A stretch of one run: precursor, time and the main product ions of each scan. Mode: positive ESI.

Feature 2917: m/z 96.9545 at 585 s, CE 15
87.0118:100.0

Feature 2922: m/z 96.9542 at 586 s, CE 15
93.4388:100.0

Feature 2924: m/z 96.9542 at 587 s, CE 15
71.1922:100.0

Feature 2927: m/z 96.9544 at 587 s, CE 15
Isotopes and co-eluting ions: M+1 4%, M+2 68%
72.8398:100.0
75.6993:31.2
95.0538:27.3

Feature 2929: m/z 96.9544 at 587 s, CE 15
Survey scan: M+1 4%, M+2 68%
68.8986:100.0

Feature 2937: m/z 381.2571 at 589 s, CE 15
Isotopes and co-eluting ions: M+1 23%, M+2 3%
97.9727:37.6
109.0702:38.8
151.9439:52.9
153.0597:37.6
161.1267:61.2
175.0325:31.8
184.0403:27.1
191.1359:32.9
194.1518:29.4
195.1126:27.1
212.0902:37.6
225.0577:21.2
225.1059:23.5
235.0410:84.7
237.8395:18.8
240.2276:38.8
241.2366:22.4
252.3195:21.2
302.2476:34.1
303.0496:22.4
307.1811:23.5
327.2067:21.2
349.9750:42.4
351.9836:83.5
356.1812:25.9
368.7197:55.3
374.9983:23.5
381.2589:100.0

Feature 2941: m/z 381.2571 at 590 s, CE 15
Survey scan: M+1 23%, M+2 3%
105.0622:13.1
123.1115:38.5
150.9074:36.8
155.0798:29.4
157.9894:35.2
165.0854:16.4
192.0913:38.5
195.0271:16.4
206.1918:35.2
220.0850:24.5
232.8476:12.3
234.0291:19.6
240.2291:83.5
240.2362:40.4
252.1223:12.3
252.8310:26.2
255.1536:25.3
256.1633:20.4
258.1586:12.3
270.1465:15.5
297.8824:22.9
323.2440:58.7
340.1487:31.9
354.2242:18.0
381.2550:65.2
381.2621:100.0

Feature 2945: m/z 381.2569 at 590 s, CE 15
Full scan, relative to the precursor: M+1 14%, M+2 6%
73.9262:28.1
80.8839:30.5
117.0228:37.5
121.0562:28.1
138.8332:32.0
145.0934:53.9
160.1170:39.1
163.1645:35.2
165.0809:42.2
174.8580:35.2
179.1060:49.2
189.0860:33.6
200.9496:100.0
201.7751:33.6
240.2295:76.6
254.8644:34.4
255.7929:38.3
259.8858:44.5
279.7723:68.0
281.2865:38.3
293.9547:28.1
308.8529:46.9
315.6611:34.4
319.8824:28.9
321.3658:35.9
328.2102:34.4
336.9709:33.6
381.2599:80.5

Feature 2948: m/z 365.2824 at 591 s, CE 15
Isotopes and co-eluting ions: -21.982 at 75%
96.9908:13.9
112.9829:25.3
116.0103:16.5
126.0472:36.7
150.9050:46.2
185.0370:31.0
189.8689:13.3
231.1722:19.6
235.2049:22.2
240.2325:100.0
241.2307:24.0
241.2362:22.3
262.2123:19.0
267.1265:17.7
272.2998:75.9
282.8737:16.5
286.9376:29.7
291.1926:24.7
305.0624:23.4
307.1610:26.6
307.2718:41.8
308.2778:23.4
313.3216:20.3
318.9839:39.2
324.7546:14.6
326.9657:20.3
347.1150:28.5
365.2843:30.0

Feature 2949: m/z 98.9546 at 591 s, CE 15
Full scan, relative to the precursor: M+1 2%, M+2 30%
80.2754:100.0

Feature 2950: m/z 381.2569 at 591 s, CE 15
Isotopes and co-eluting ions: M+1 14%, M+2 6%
134.9842:13.5
137.8902:16.5
140.0397:15.0
171.9045:14.3
185.0074:11.3
195.0280:27.1
197.0684:15.0
207.1344:14.9
230.2402:36.1
233.8293:17.3
239.9179:26.3
240.2317:63.1
241.2364:100.0
241.2571:14.3
245.7969:15.0
269.0196:24.8
279.0893:17.3
297.8862:27.8
323.2503:45.1
325.1704:23.3
325.2440:11.3
354.2505:16.5
356.2717:18.8
360.3941:11.3
374.7654:26.3
381.2522:21.8

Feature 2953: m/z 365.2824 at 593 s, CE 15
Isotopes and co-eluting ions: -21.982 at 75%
97.9743:14.0
122.0491:22.8
141.8600:15.6
171.8484:28.1
173.1299:24.6
173.8685:32.5
189.1227:29.8
189.9351:18.4
208.0130:34.2
228.9838:18.4
231.9597:39.5
240.1387:34.2
240.2285:58.8
240.8430:18.4
246.8569:41.2
262.0602:36.9
264.8557:31.6
278.1659:100.0
282.0562:19.3
282.1680:16.7
291.8286:25.4
307.2697:16.9
307.2782:14.8
311.2015:33.3
321.2202:44.7
336.2157:16.7
347.1943:25.4
365.2803:32.2

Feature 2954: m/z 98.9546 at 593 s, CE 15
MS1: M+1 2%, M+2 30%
69.9673:100.0

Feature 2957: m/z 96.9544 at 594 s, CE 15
62.5921:47.8
73.3248:100.0

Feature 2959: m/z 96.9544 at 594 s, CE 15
70.8476:100.0

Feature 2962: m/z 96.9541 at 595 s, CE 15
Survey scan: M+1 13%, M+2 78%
89.4438:100.0

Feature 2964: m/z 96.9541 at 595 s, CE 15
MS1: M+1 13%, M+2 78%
56.2508:100.0
81.0698:47.3

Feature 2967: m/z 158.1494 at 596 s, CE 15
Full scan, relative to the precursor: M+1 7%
71.8810:78.9
77.0896:97.2
102.0866:33.8
128.0416:21.1
133.0565:100.0
158.1490:66.2

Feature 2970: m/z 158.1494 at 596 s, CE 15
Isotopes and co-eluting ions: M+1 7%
90.0401:100.0
102.0822:34.3
133.0498:22.9
158.1512:38.6

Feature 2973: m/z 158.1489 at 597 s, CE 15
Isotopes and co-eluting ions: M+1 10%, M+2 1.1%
50.9790:37.8
63.9420:34.6
67.9926:26.9
69.0000:63.5
74.9164:43.9
85.9500:61.3
90.0151:57.7
101.0710:26.9
102.0835:80.8
119.8702:100.0
130.9587:65.4
135.9770:30.8
150.0957:36.5
151.1381:34.6
158.1478:28.9

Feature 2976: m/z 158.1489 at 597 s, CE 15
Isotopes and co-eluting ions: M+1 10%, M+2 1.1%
102.0861:47.6
155.8167:35.7
156.0732:42.8
158.1464:100.0

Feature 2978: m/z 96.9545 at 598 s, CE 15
73.7095:25.9
89.6806:100.0

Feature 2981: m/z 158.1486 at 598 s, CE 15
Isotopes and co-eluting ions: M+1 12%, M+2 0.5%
68.0282:52.1
83.9671:33.0
102.0843:44.9
128.0545:93.7
129.0650:53.8
158.1505:100.0

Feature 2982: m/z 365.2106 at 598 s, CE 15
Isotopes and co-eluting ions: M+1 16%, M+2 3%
113.0635:10.6
135.0756:9.1
143.0784:9.1
148.1098:16.2
154.9973:7.6
189.1241:7.1
202.8891:13.2
211.8485:7.6
220.1321:10.6
228.0900:7.6
240.2228:13.7
246.8866:16.2
263.1310:9.4
263.1396:17.3
272.7520:18.2
278.1258:15.7
283.1127:12.1
317.1276:8.6
334.8907:12.6
347.1949:100.0
347.2038:25.3
348.1927:14.7
348.2113:18.7
348.2356:12.1
349.2365:9.6
365.2063:82.5
365.2133:60.2

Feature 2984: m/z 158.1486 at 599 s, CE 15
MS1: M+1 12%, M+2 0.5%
103.0880:36.6
118.0384:100.0
120.0746:57.8
132.0470:55.6
142.0430:39.0

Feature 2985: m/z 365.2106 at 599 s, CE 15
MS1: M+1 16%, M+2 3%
127.0479:7.0
135.9615:4.8
171.0231:14.1
181.1328:9.5
185.1194:6.5
187.0776:6.0
188.0631:9.8
193.0171:11.5
197.1720:7.8
230.1381:5.0
232.8076:12.5
237.0790:8.0
242.9679:6.0
263.1301:4.8
276.8951:4.8
281.1043:12.0
281.1530:11.3
292.9752:13.0
321.2247:6.8
334.1223:6.3
335.1098:11.3
337.1352:20.8
342.8580:47.9
347.1975:11.3
348.2038:18.3
350.3078:7.0
365.2091:100.0
365.2161:34.6

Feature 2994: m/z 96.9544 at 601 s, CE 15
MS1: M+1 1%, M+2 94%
55.5110:100.0
57.8522:61.5

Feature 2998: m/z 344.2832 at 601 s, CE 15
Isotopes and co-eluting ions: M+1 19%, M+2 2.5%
71.9888:9.0
85.0213:53.8
90.8754:11.4
109.0924:11.7
139.9147:22.4
152.9756:18.9
195.0245:8.5
195.1058:13.7
203.1430:17.2
221.2365:9.9
228.0030:19.8
240.2328:22.4
241.0533:22.2
242.8212:9.0
247.1821:10.8
247.8262:19.2
247.8864:27.7
261.0050:8.7
262.8450:12.5
268.9641:10.5
274.2715:9.6
300.3422:15.2
305.1110:16.6
307.1885:9.0
307.9708:11.1
309.1800:9.3
336.2111:9.3
344.2842:100.0

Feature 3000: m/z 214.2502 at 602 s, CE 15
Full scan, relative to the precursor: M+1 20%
89.0180:12.9
92.0523:14.8
122.1227:7.6
154.8313:19.6
175.0952:27.7
185.0210:10.5
187.0966:7.2
212.0872:11.9
214.2489:100.0

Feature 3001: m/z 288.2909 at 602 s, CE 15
82.8865:1.6
99.0370:5.0
106.0779:3.3
113.9001:4.3
129.9656:2.0
145.1123:1.8
169.0981:1.8
182.9741:4.6
197.1252:3.6
226.2519:3.7
230.1588:1.4
233.1090:1.6
252.2654:5.0
270.0981:3.2
270.2760:6.6
271.0990:2.6
271.2820:1.8
288.2895:100.0

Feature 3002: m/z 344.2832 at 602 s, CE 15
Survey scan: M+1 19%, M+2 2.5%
85.0215:42.2
85.0828:2.9
109.0953:2.9
128.0557:4.1
129.0727:6.0
133.8945:3.8
144.0975:11.7
168.0214:2.0
170.0933:3.8
170.9927:4.2
175.1067:5.1
190.9286:1.9
227.1955:4.1
240.2262:3.0
241.2315:10.2
256.8188:4.7
264.8371:1.8
284.7672:2.3
285.2005:2.6
285.2092:8.8
285.8709:2.1
286.2103:8.6
293.1818:3.3
298.1656:1.7
339.1149:2.4
344.2832:100.0

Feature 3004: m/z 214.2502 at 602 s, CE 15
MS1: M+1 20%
80.0447:22.4
85.0945:15.5
131.0448:16.2
132.0590:17.0
133.0561:48.8
141.1037:37.2
143.0771:10.8
167.0839:22.4
173.0555:25.5
202.1169:15.5
203.0695:14.7
214.2517:100.0

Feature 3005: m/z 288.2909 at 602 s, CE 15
129.0633:1.8
158.8795:1.6
172.8593:2.9
173.0750:2.1
180.0615:1.8
215.0797:3.7
215.1567:3.1
219.9809:1.9
226.2512:4.7
228.1235:3.9
233.2180:2.5
237.9960:1.7
267.1615:2.7
270.2806:8.2
270.2856:8.3
271.2792:10.9
272.9376:3.0
288.2920:100.0

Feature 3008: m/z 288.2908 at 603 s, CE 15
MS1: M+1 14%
70.0576:9.7
72.0053:3.8
77.0329:4.1
85.1222:8.5
88.0694:5.2
96.0679:4.4
100.8734:40.2
102.0854:9.4
106.9361:2.5
112.9202:7.5
115.0449:2.3
124.8467:9.2
156.0736:2.0
171.0756:7.3
178.8493:2.0
185.1292:2.1
190.9727:2.8
201.8856:3.1
211.1404:4.9
270.2737:7.2
271.1676:3.2
271.2743:2.4
271.2865:3.5
275.8596:4.5
288.2908:100.0

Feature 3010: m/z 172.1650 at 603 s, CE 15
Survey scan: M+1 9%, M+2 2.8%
77.0328:38.6
89.9322:100.0
106.0576:45.6
116.1043:43.8
130.0753:29.1
130.1552:36.8
132.0763:40.4
172.1663:84.2

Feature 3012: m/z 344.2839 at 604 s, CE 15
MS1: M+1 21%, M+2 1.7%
57.0264:4.1
84.0745:9.8
85.0216:89.0
95.0780:12.9
97.0930:4.1
115.0801:6.9
125.0875:4.4
131.0273:9.3
144.0972:19.8
144.8603:5.7
146.1018:11.8
164.1026:5.1
197.1243:14.7
207.7999:4.4
208.0831:7.7
208.9712:5.4
240.2359:5.9
242.1149:6.9
253.0629:4.1
264.0488:8.5
269.1498:16.7
285.2028:28.0
286.2128:8.0
290.8468:4.9
315.1660:6.4
327.0602:8.2
344.2791:64.9
344.2854:100.0

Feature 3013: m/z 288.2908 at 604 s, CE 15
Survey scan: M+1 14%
88.0698:5.2
119.9908:5.6
142.0684:8.3
144.8591:4.9
160.1231:5.0
188.8506:5.2
215.0681:12.3
216.0778:7.1
220.1185:3.5
221.0380:8.7
244.2615:14.2
249.0423:5.2
288.2912:100.0

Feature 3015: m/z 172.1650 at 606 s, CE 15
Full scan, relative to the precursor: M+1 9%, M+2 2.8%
94.0323:36.5
102.0380:71.1
109.8429:100.0
113.9571:32.7
119.0818:32.7
130.9570:46.1
158.1036:94.2

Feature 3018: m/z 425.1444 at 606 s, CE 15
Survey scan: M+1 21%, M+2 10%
93.8882:7.6
98.8811:6.3
127.8490:7.2
154.0884:12.0
162.8270:9.7
166.9978:7.4
169.7971:11.8
173.0093:12.9
175.8837:7.8
191.9864:8.5
240.8664:7.6
259.3161:8.3
265.0301:8.9
265.1479:8.5
276.7893:25.8
277.0588:8.5
278.8966:9.9
287.2306:10.2
287.8102:11.0
295.9439:8.2
300.1123:16.3
310.0013:8.7
319.3555:8.2
332.3029:6.5
335.9731:16.3
362.7704:14.4
420.3000:19.4
425.1474:100.0

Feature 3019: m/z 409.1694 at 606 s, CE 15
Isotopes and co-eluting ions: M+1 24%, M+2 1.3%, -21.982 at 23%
84.9533:0.8
105.0627:1.4
151.1046:0.8
162.8273:0.9
175.8644:0.7
191.0060:1.1
211.8377:0.7
257.1177:0.6
262.0879:0.5
264.1111:0.7
267.7878:1.6
281.7133:0.6
289.0922:2.0
289.1036:2.6
289.8494:1.0
300.0743:1.0
319.7815:0.7
335.9867:0.7
336.2635:0.7
338.7101:0.7
347.0223:0.6
364.6687:0.7
365.6604:0.9
365.9479:3.3
371.3795:0.7
378.9193:1.2
402.8005:1.5
409.1697:100.0

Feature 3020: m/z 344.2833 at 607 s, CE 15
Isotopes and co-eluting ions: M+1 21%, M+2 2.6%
85.0219:70.7
95.0778:30.3
125.0800:22.7
125.8647:60.6
129.0745:39.1
143.0757:29.0
144.0956:18.9
157.8906:51.8
161.0204:22.7
183.1732:41.7
190.8882:24.0
219.1700:34.1
254.0447:26.5
267.1156:20.2
280.1899:18.9
292.0866:30.3
308.0746:30.3
326.2143:34.1
330.1199:18.9
344.2786:95.4
344.2881:100.0

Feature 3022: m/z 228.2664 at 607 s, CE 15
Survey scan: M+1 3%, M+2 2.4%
120.9701:9.8
146.8951:8.0
158.0912:7.6
159.1098:5.4
172.0916:5.4
179.0760:17.0
183.1041:6.5
183.1154:5.4
212.2231:5.4
228.2687:100.0

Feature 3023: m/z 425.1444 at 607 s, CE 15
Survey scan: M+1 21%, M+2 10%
83.0418:2.0
84.0372:4.2
178.9590:4.3
190.0797:2.9
194.9639:3.3
205.1605:7.6
211.0757:4.1
215.1374:6.7
228.0850:2.9
263.1405:3.7
264.0424:1.9
297.1058:3.8
310.8245:2.8
326.8003:1.9
414.2721:3.0
422.7096:2.8
425.1440:100.0

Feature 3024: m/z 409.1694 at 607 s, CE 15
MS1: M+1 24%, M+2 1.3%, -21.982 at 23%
136.9183:0.8
146.8945:0.5
184.0878:0.6
237.9381:0.6
258.1931:0.8
262.9660:0.6
310.1132:0.8
310.8081:1.2
328.8142:0.8
328.9425:0.7
329.0042:0.5
350.0351:0.8
409.1699:100.0

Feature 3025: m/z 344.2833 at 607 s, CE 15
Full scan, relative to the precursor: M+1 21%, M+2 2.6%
85.0212:58.8
98.9656:27.9
107.0536:39.7
110.9468:25.0
121.0971:39.7
123.0732:32.3
124.8739:22.1
171.0056:35.0
175.8934:41.2
176.0969:29.4
183.1720:23.5
195.0815:64.7
211.9467:44.1
228.0847:47.1
265.1398:36.8
267.1378:22.1
286.2064:33.8
344.2802:100.0

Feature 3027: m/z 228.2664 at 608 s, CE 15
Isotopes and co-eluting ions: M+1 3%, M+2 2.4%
119.0518:88.9
143.0778:48.9
144.9134:33.3
149.0338:66.7
161.9148:55.6
175.1029:91.1
194.1118:68.9
211.0535:82.2
212.2363:68.9
223.1418:48.9
228.2687:100.0

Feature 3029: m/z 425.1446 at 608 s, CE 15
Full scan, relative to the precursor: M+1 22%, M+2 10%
60.9994:3.3
107.8773:2.6
127.9482:2.8
163.9599:2.6
166.2120:7.3
171.8957:2.2
174.0400:3.8
176.1386:2.3
188.7772:2.4
189.9442:3.9
191.0211:2.5
207.8365:3.0
218.1778:5.0
263.0867:3.6
275.0905:2.7
296.9468:2.7
306.7838:5.1
318.1910:2.3
319.6532:2.2
336.8566:3.3
341.0222:2.2
348.0070:2.5
375.0093:4.7
383.3102:4.0
416.2299:3.3
416.4196:3.4
425.1386:38.7
425.1473:100.0

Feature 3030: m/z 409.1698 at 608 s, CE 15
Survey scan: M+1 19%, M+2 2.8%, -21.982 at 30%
62.0761:0.7
141.0471:1.0
151.0479:0.8
154.8578:0.7
188.8027:0.9
190.2297:1.3
214.9163:1.0
232.0379:2.4
232.7910:0.8
253.8286:0.9
264.7957:1.2
264.8931:0.7
275.9576:0.7
280.7785:0.7
289.1057:0.7
290.1115:0.6
324.3307:0.9
328.0681:0.7
331.1283:0.8
360.7827:1.0
361.3224:0.6
364.7546:0.6
382.7710:0.7
385.2511:0.7
386.3887:0.7
388.2217:2.0
394.8173:1.5
409.1705:100.0

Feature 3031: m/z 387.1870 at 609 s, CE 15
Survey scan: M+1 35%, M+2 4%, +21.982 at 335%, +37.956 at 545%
77.0304:8.0
79.0461:3.3
103.0457:2.3
103.0490:2.3
105.0632:100.0
106.0648:2.7
106.0684:5.1
119.0425:4.1
163.9123:2.2
167.9687:2.1
176.0446:2.2
180.0927:3.5
217.1938:3.7
278.8208:2.8
339.0707:2.1
348.1045:3.2
371.0340:2.2

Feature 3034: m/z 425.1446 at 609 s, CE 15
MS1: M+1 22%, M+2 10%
134.9030:2.4
143.8926:1.5
194.0722:2.7
196.0350:2.4
219.0773:1.9
235.0561:1.9
240.9957:1.6
244.7887:1.3
249.8363:1.9
250.9827:1.8
262.0178:1.3
268.1075:1.5
271.0513:1.9
296.0030:2.2
322.8158:2.4
322.8690:1.3
331.1573:1.6
331.3275:1.6
339.1168:2.8
346.1409:5.5
381.2396:1.5
404.9506:4.6
419.9639:1.7
425.1466:100.0

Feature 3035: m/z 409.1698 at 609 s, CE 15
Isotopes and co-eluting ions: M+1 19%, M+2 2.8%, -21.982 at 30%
101.0094:0.7
187.9846:0.8
193.1870:1.9
200.7984:0.5
228.8956:0.8
239.0496:1.3
256.8146:0.8
269.9882:0.9
272.0704:0.7
275.0069:1.2
289.1107:1.2
291.0496:0.7
305.0589:1.0
327.9161:0.9
328.3383:0.6
340.1800:1.5
374.2753:0.6
379.3195:0.6
409.1696:100.0

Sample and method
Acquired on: Waters SYNAPT G2-S
